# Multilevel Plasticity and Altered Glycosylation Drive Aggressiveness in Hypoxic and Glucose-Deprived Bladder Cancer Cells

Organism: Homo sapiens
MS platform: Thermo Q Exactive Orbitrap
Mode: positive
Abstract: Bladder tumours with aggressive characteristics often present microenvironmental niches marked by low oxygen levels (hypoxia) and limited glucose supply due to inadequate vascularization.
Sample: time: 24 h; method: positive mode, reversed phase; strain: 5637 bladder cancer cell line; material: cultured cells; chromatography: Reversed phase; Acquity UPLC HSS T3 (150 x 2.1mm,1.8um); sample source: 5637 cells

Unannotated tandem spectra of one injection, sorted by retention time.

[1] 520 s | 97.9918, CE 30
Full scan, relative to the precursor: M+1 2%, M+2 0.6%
{56.966, 100} / {57.046, 12} / {71.941, 10} / {74.998, 8} / {82.053, 5} /
{88.004, 5}

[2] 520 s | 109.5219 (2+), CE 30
{65.993, 6} / {67.055, 8} / {71.941, 14} / {74.998, 22} / {77.501, 23} /
{77.999, 5} / {86.506, 100} / {87.005, 29} / {98.014, 5} / {112.967, 74} /
{113.964, 14} / {130.978, 7} / {131.974, 4}

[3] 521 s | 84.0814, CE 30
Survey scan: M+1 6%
{53.003, 100} / {57.476, 68} / {66.790, 76}

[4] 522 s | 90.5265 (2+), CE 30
{56.966, 100} / {58.505, 6} / {65.039, 69} / {67.511, 25} / {70.066, 5} /
{72.045, 6} / {72.081, 51} / {73.048, 52} / {77.044, 5} / {77.227, 5} /
{79.018, 13} / {164.986, 10} / {165.036, 7}

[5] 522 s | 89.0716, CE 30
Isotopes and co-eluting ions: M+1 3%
{72.045, 100} / {89.072, 7}

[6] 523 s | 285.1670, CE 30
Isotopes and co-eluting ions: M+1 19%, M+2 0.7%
{50.031, 7} / {64.947, 8} / {88.018, 9} / {117.876, 9} / {130.157, 9} /
{155.032, 41} / {155.824, 10} / {164.979, 11} / {164.990, 14} / {173.043, 100} /
{229.106, 17} / {271.827, 10} / {285.167, 12}

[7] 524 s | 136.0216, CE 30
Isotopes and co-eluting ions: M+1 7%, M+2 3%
{109.011, 2} / {136.022, 100}

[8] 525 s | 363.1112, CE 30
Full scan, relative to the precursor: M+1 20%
{56.966, 47} / {80.910, 20} / {131.038, 34} / {164.989, 42} / {179.001, 50} /
{200.852, 25} / {205.808, 23} / {229.002, 24} / {235.064, 51} / {253.074, 100} /
{279.053, 35} / {297.066, 58} / {315.005, 23} / {341.292, 26}

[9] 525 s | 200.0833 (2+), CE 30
{53.158, 34} / {57.071, 100} / {61.863, 34} / {70.023, 42} / {71.136, 44} /
{105.153, 46} / {112.272, 45} / {157.271, 47} / {164.937, 44} / {164.977, 57} /
{164.988, 56} / {165.009, 52} / {255.282, 50} / {264.672, 53}

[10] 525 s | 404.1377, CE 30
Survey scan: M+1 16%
{56.966, 33} / {84.961, 8} / {129.022, 5} / {131.038, 37} / {149.049, 9} /
{160.991, 29} / {164.987, 7} / {179.002, 45} / {197.012, 31} / {222.992, 16} /
{235.064, 50} / {253.074, 76} / {271.086, 23} / {279.054, 42} / {297.065, 100} /
{320.076, 5} / {363.111, 31} / {381.123, 22}

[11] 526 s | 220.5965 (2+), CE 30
{56.966, 18} / {57.071, 100} / {92.617, 6} / {121.005, 29} / {130.010, 7} /
{132.513, 10} / {160.991, 12} / {164.988, 11} / {167.952, 6} / {179.001, 12} /
{205.159, 21} / {222.992, 31} / {235.064, 10} / {241.002, 21} / {253.074, 26} /
{271.084, 9} / {279.054, 26} / {297.064, 65}

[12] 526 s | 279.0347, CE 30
{57.071, 17} / {149.024, 100}

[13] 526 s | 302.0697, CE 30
{56.966, 100} / {71.941, 45} / {108.026, 21} / {112.967, 25} / {164.981, 45} /
{193.977, 42}

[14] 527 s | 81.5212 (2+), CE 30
{50.608, 9} / {54.261, 11} / {63.007, 16} / {64.336, 12} / {65.994, 100} /
{72.299, 12} / {73.301, 12} / {74.091, 12} / {79.055, 82} / {79.561, 13} /
{85.302, 14} / {92.621, 16} / {154.291, 14} / {162.944, 12}

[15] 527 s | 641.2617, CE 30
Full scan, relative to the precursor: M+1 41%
{56.966, 18} / {84.960, 5} / {131.038, 25} / {149.049, 11} / {160.991, 14} /
{164.983, 6} / {179.001, 33} / {197.012, 21} / {222.992, 11} / {235.064, 57} /
{253.075, 89} / {253.099, 5} / {271.086, 18} / {279.054, 64} / {279.082, 5} /
{297.065, 100} / {363.111, 32} / {381.122, 26}

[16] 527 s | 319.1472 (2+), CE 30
{56.966, 9} / {57.071, 100} / {58.074, 5} / {92.619, 7} / {131.038, 5} /
{160.992, 7} / {164.977, 8} / {179.002, 6} / {186.007, 31} / {186.509, 7} /
{195.013, 22} / {222.991, 18} / {235.065, 26} / {253.075, 24} / {271.086, 8} /
{279.055, 9} / {297.065, 26} / {431.967, 6}

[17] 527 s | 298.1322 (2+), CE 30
{53.566, 49} / {57.071, 44} / {164.986, 100} / {166.894, 45} / {186.567, 57} /
{192.700, 45}

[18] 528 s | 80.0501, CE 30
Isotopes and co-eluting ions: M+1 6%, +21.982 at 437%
{53.039, 1} / {61.011, 2} / {63.999, 8} / {64.998, 1} / {80.050, 100}

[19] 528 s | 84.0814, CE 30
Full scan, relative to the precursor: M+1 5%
{53.003, 100}

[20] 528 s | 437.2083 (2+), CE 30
{121.005, 9} / {131.038, 17} / {149.023, 31} / {160.991, 16} / {179.002, 9} /
{186.007, 100} / {186.509, 9} / {195.013, 94} / {195.515, 7} / {204.982, 17} /
{222.992, 28} / {235.064, 25} / {241.003, 24} / {253.075, 23} / {279.052, 41} /
{297.064, 31} / {353.127, 9} / {659.995, 8}

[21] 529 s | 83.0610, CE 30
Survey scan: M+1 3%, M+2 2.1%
{55.055, 100} / {69.029, 23} / {71.030, 47} / {83.061, 34}

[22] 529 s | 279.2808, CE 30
{57.071, 9} / {149.024, 100} / {150.027, 6}

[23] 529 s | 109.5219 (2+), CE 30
{65.993, 5} / {67.055, 12} / {71.941, 15} / {74.998, 24} / {77.501, 21} /
{78.000, 5} / {86.506, 100} / {87.005, 14} / {98.014, 6} / {112.967, 60} /
{113.964, 10}

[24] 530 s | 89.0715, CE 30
{72.045, 100} / {89.072, 7}

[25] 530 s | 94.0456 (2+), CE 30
{59.522, 11} / {62.025, 10} / {71.030, 100} / {71.531, 13} / {72.029, 8} /
{80.035, 13} / {82.014, 5} / {82.538, 6} / {100.025, 5}

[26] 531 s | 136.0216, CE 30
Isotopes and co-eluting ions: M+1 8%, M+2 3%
{109.011, 2} / {136.022, 100}

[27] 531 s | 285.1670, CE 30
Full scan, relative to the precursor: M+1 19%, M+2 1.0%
{155.032, 50} / {164.967, 18} / {165.020, 12} / {173.042, 100} / {285.167, 25}

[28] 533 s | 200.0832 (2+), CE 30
{50.556, 58} / {50.685, 46} / {53.171, 48} / {53.196, 58} / {57.071, 53} /
{63.936, 49} / {70.831, 51} / {74.097, 61} / {141.390, 60} / {158.743, 66} /
{164.981, 100} / {293.465, 79} / {341.314, 83}

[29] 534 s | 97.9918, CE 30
{56.966, 100} / {57.046, 18} / {74.998, 22}

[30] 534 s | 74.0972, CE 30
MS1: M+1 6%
{74.061, 52} / {74.097, 100} / {74.113, 1}

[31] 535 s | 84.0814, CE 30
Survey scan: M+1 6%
{53.003, 75} / {57.672, 71} / {60.640, 81} / {84.081, 100}

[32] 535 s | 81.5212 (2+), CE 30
{53.003, 13} / {62.808, 10} / {63.007, 21} / {65.994, 100} / {70.594, 11} /
{79.055, 50} / {88.065, 14} / {119.635, 11} / {137.338, 11} / {146.377, 12}

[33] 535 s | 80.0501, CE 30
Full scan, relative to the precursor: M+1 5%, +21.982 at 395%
{53.039, 2} / {61.011, 1} / {63.999, 7} / {80.050, 100}

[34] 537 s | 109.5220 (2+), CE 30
{67.055, 14} / {71.941, 17} / {74.998, 33} / {77.501, 24} / {77.999, 6} /
{84.004, 5} / {86.506, 100} / {87.005, 14} / {112.967, 98} / {113.964, 10} /
{130.977, 5} / {164.980, 5}

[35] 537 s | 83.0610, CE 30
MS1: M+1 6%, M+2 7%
{55.055, 100} / {63.091, 16} / {71.030, 40} / {78.941, 16} / {83.061, 73}

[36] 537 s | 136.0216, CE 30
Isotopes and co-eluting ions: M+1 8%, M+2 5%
{109.011, 2} / {136.022, 100}

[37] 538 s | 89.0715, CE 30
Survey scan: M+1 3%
{72.045, 100} / {89.072, 7}

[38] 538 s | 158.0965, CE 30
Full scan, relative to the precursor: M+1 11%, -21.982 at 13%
{102.092, 4} / {158.097, 100}

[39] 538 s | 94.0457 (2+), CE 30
{53.039, 5} / {59.522, 11} / {62.025, 10} / {71.030, 100} / {71.530, 18} /
{72.029, 6} / {80.035, 10} / {82.015, 9} / {100.025, 5}

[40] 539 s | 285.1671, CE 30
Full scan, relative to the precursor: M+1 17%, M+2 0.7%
{53.896, 15} / {72.006, 19} / {155.032, 37} / {164.986, 47} / {173.043, 100} /
{285.168, 32}

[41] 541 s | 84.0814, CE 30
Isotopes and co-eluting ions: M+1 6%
{52.295, 56} / {53.003, 62} / {54.567, 49} / {59.177, 44} / {74.374, 47} /
{77.468, 56} / {84.081, 100}

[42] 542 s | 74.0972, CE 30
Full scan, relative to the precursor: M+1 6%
{74.061, 50} / {74.097, 100}

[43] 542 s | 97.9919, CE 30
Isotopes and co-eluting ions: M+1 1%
{56.053, 11} / {56.966, 100} / {57.046, 64}

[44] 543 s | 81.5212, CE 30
{63.007, 15} / {65.994, 100} / {70.067, 9} / {79.055, 24}

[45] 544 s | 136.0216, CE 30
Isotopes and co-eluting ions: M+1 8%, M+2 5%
{109.011, 2} / {136.022, 100}

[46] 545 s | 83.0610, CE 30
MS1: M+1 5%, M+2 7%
{55.055, 92} / {70.465, 17} / {72.155, 19} / {83.061, 100}

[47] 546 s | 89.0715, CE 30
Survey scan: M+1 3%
{72.045, 100} / {89.072, 7}

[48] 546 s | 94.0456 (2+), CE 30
{53.039, 10} / {59.522, 8} / {62.025, 19} / {71.030, 100} / {71.530, 15} /
{80.035, 10}

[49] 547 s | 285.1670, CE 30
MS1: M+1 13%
{53.925, 19} / {75.050, 23} / {155.032, 100} / {162.031, 19} / {164.988, 32} /
{173.043, 49} / {222.827, 25} / {247.116, 28}

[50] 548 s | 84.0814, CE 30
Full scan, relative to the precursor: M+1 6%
{53.638, 52} / {73.773, 60} / {79.785, 63} / {84.082, 100}

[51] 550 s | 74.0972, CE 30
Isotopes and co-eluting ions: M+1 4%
{53.029, 1} / {60.920, 1} / {74.097, 100}

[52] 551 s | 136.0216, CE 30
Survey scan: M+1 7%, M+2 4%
{109.011, 2} / {136.022, 100}

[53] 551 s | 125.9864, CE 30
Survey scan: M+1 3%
{84.960, 100}

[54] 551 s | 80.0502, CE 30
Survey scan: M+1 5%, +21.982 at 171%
{53.039, 2} / {61.011, 1} / {63.999, 6} / {65.002, 1} / {80.050, 100}

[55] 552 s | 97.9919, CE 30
{56.966, 80} / {57.046, 100} / {67.101, 34} / {74.998, 40} / {94.924, 36}

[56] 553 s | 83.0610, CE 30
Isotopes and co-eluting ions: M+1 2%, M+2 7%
{55.055, 100} / {71.030, 32} / {83.061, 59}

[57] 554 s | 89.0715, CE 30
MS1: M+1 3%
{72.045, 100} / {89.072, 7}

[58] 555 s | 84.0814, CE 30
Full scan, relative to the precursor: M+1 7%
{53.003, 100} / {59.857, 63} / {64.745, 70} / {78.880, 79} / {79.377, 76} /
{81.264, 73} / {84.082, 86}

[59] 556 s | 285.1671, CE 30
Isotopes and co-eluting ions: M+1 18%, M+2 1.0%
{61.045, 49} / {93.900, 51} / {141.972, 50} / {164.941, 52} / {164.985, 91} /
{165.037, 100} / {173.042, 93} / {208.086, 65} / {229.105, 63}

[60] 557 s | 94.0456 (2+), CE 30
{53.039, 13} / {59.522, 10} / {62.025, 5} / {71.030, 100} / {71.531, 4} /
{80.035, 5} / {100.025, 6} / {164.983, 5}

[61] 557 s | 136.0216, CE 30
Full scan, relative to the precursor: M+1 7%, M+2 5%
{109.011, 2} / {136.022, 100}

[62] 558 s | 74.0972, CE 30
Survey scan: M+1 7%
{71.074, 1} / {74.097, 100}

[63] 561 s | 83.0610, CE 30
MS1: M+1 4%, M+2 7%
{55.055, 82} / {55.074, 15} / {72.082, 16} / {83.061, 100}

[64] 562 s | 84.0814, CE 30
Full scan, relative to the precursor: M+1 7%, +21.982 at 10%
{53.003, 71} / {71.995, 69} / {84.082, 100}

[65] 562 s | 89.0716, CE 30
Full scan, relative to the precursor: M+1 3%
{72.045, 100} / {89.072, 7}

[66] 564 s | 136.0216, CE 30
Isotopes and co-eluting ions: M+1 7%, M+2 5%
{109.011, 2} / {136.022, 100}

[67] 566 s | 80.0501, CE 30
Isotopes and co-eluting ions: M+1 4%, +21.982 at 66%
{53.039, 2} / {61.011, 2} / {63.999, 6} / {65.002, 1} / {80.050, 100}

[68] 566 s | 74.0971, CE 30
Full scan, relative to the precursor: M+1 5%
{74.061, 37} / {74.097, 100}

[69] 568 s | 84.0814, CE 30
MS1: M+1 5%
{53.279, 72} / {69.814, 68} / {84.081, 100}

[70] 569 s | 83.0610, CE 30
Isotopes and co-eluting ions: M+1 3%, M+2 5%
{55.055, 100} / {77.067, 39} / {83.061, 88}

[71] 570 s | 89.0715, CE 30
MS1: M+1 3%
{72.045, 100} / {89.072, 7}

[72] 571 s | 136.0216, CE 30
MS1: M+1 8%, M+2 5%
{109.011, 2} / {136.022, 100}

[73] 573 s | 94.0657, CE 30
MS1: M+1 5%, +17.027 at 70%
{53.039, 4} / {59.081, 1} / {67.055, 1} / {71.030, 4} / {94.066, 100}

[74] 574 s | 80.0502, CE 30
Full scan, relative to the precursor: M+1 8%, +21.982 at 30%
{53.039, 2} / {61.012, 2} / {63.999, 6} / {80.050, 100}
